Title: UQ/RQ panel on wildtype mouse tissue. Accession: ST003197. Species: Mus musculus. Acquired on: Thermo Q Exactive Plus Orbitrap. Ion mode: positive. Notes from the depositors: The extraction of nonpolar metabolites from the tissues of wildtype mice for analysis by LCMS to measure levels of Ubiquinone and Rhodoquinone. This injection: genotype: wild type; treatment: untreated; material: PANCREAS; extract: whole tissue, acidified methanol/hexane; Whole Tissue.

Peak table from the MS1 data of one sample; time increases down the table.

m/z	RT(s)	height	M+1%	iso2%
792.570	336	1.8e4	-	-
723.509	337	2.1e4	-	-
884.679	337	1.9e4	-	-
873.724	337	1.8e4	-	-
748.544	337	1.6e4	-	-
965.696	338	4.1e4	61	64
920.731	338	3.9e4	-	-
898.763	338	3.1e4	-	-
811.605	338	3.1e4	-	-
923.778	338	2.7e4	-	-
949.727	338	2.3e4	70	-
679.482	338	1.8e4	-	-
925.759	338	1.6e4	-	-
866.801	339	2.1e4	-	-
646.647	340	2.8e4	52	-
836.587	340	1.5e4	-	-
916.815	340	3.7e4	-	-
888.774	340	3.3e4	-	-
665.670	341	2.8e4	-	-
914.781	341	2.5e4	-	-
918.836	341	2.4e4	-	-
750.532	341	1.9e4	-	-
845.734	341	1.6e4	-	-
867.694	341	4.3e4	-	-
884.691	341	2.1e4	-	-
889.637	341	2.1e4	-	-
936.707	341	1.9e4	-	-
862.749	341	1.6e4	-	-
887.711	341	1.6e4	-	-
752.522	342	4.1e4	-	-
912.719	342	3.1e4	-	-
665.459	343	3.7e4	-	-
770.572	343	3.0e4	46	-
780.548	343	3.0e4	49	-
910.697	343	2.5e4	-	-
879.601	343	2.0e4	62	-
702.540	343	2.0e4	-	-
611.617	343	1.6e4	-	-
864.776	344	3.6e4	-	-
611.626	344	1.6e4	-	-
922.762	345	3.4e4	-	-
750.529	345	2.0e4	-	-
610.611	347	3.8e4	-	-
792.556	347	2.2e4	-	-
916.666	348	2.6e4	-	-
923.788	348	2.5e4	-	-
938.738	348	2.1e4	-	-
809.583	348	2.0e4	-	-
731.425	348	1.8e4	-	-
949.644	348	1.5e4	-	-
647.489	349	1.6e4	-	-
951.747	349	4.0e4	72	45
899.712	349	3.1e4	74	-
915.681	350	4.6e4	-	-
891.665	350	2.3e4	-	-
886.718	350	1.6e4	-	-
889.668	351	2.6e4	-	-
610.625	352	3.0e4	-	-
739.502	352	2.0e4	-	-
693.471	352	1.7e4	-	-
861.498	352	2.7e4	-	-
614.495	352	1.8e4	-	-
774.448	353	3.1e4	53	-
687.394	353	2.4e4	-	-
649.436	353	2.1e4	-	-
819.605	353	1.9e4	-	-
886.704	354	1.9e4	-	-
936.715	354	1.7e4	-	-
635.455	354	1.6e4	-	-
789.618	354	1.5e4	-	-
862.682	354	3.5e4	-	-
861.686	354	3.4e4	-	-
678.678	354	2.7e4	-	-
757.457	354	2.4e4	-	-
762.596	354	1.7e4	-	-
615.584	355	4.1e4	-	-
907.663	355	3.4e4	-	-
839.655	355	3.3e4	-	-
861.475	355	2.6e4	-	-
933.679	355	2.4e4	79	-
840.677	355	2.3e4	-	-
649.430	355	2.2e4	-	-
884.690	355	2.2e4	-	-
660.670	355	2.2e4	36	-
792.567	355	2.1e4	-	-
768.549	355	2.1e4	-	-
796.523	355	2.0e4	51	-
619.428	355	1.8e4	-	-
882.660	355	1.7e4	-	-
849.698	356	3.8e4	-	-
823.685	356	2.0e4	79	-
792.555	356	1.8e4	-	-
797.671	356	1.5e4	77	-
844.746	356	4.0e4	64	-
823.680	356	2.4e4	66	36
739.510	356	2.2e4	-	-
679.483	356	2.0e4	-	-
794.644	356	2.0e4	-	-
818.727	356	1.9e4	48	-
890.809	356	1.6e4	-	-
686.542	357	1.6e4	35	-
723.510	357	2.0e4	-	-
813.638	357	2.0e4	-	-
814.648	357	1.7e4	-	-
771.651	359	3.0e4	60	-
969.711	359	1.6e4	-	-
779.153	359	3.9e4	74	72
764.522	359	3.5e4	-	-
679.488	359	1.9e4	-	-
774.432	360	2.4e4	-	-
811.589	360	2.1e4	-	-
610.612	361	3.1e4	-	-
796.543	361	1.5e4	-	-
972.809	362	2.8e4	98	47
993.730	362	2.1e4	82	-
977.755	362	1.9e4	55	-
949.819	362	1.5e4	80	-
879.609	364	1.7e4	-	-
811.582	365	2.1e4	-	-
739.505	367	1.9e4	-	-
631.625	367	2.3e4	-	-
626.583	367	2.0e4	-	-
884.678	367	1.8e4	-	-
835.571	368	2.4e4	-	-
808.576	368	2.3e4	-	-
796.524	368	2.0e4	-	-
789.638	368	1.9e4	-	-
710.510	368	1.5e4	-	-
920.697	368	1.5e4	-	-
649.436	369	2.0e4	-	-
619.427	369	1.7e4	-	-
863.706	370	2.1e4	-	-
666.604	370	3.4e4	45	-
880.740	370	2.1e4	-	-
635.464	370	1.9e4	-	-
679.475	370	1.9e4	-	-
864.692	370	1.9e4	-	-
881.731	370	1.7e4	-	-
809.579	370	1.5e4	-	-
885.683	371	2.9e4	-	-
642.604	372	1.8e4	-	-
792.567	372	1.6e4	-	-
636.590	373	2.8e4	-	-
967.640	373	1.7e4	-	-
879.606	373	1.7e4	-	-
810.584	374	3.5e4	-	-
654.609	374	3.0e4	42	15
770.581	375	1.9e4	-	-
624.597	375	1.8e4	-	-
750.523	375	1.8e4	77	-
884.691	375	1.6e4	-	-
925.814	375	1.6e4	-	-
953.762	376	4.1e4	77	40
649.426	376	1.5e4	-	-
918.695	376	4.1e4	-	-
970.733	376	3.9e4	59	-
876.671	377	1.5e4	-	-
789.615	378	1.6e4	-	-
936.713	378	2.0e4	-	-
891.691	379	2.3e4	-	-
677.464	379	2.0e4	-	-
601.529	380	3.0e4	-	-
649.438	380	2.1e4	-	-
905.766	380	4.1e4	-	-
935.703	380	3.2e4	65	-
650.432	380	2.2e4	56	-
676.445	380	1.8e4	-	-
774.447	381	3.8e4	-	-
907.665	381	3.2e4	-	-
937.721	381	3.1e4	-	-
818.457	381	2.9e4	-	-
884.695	381	2.7e4	-	-
775.578	381	1.8e4	-	-
836.574	381	1.5e4	-	-
628.604	381	2.7e4	-	-
883.680	381	2.7e4	-	-
687.386	381	2.2e4	-	-
649.436	381	2.1e4	-	-
871.720	381	1.9e4	-	-
604.609	381	1.5e4	-	-
836.581	382	1.6e4	-	-
912.719	383	3.0e4	-	-
910.700	383	2.9e4	-	-
938.736	383	2.2e4	-	-
821.744	383	1.8e4	-	-
858.669	383	1.5e4	-	-
611.589	384	2.6e4	-	-
732.553	384	1.8e4	-	-
825.700	384	4.6e4	65	-
820.740	385	3.3e4	-	-
815.665	386	2.0e4	-	-
757.456	386	2.3e4	31	-
870.711	386	2.0e4	-	-
939.737	386	2.0e4	-	-
816.663	386	1.9e4	-	-
792.553	386	1.7e4	-	-
752.513	387	3.6e4	-	-
885.699	387	2.8e4	-	-
643.365	387	2.4e4	-	-
881.635	387	2.1e4	-	-
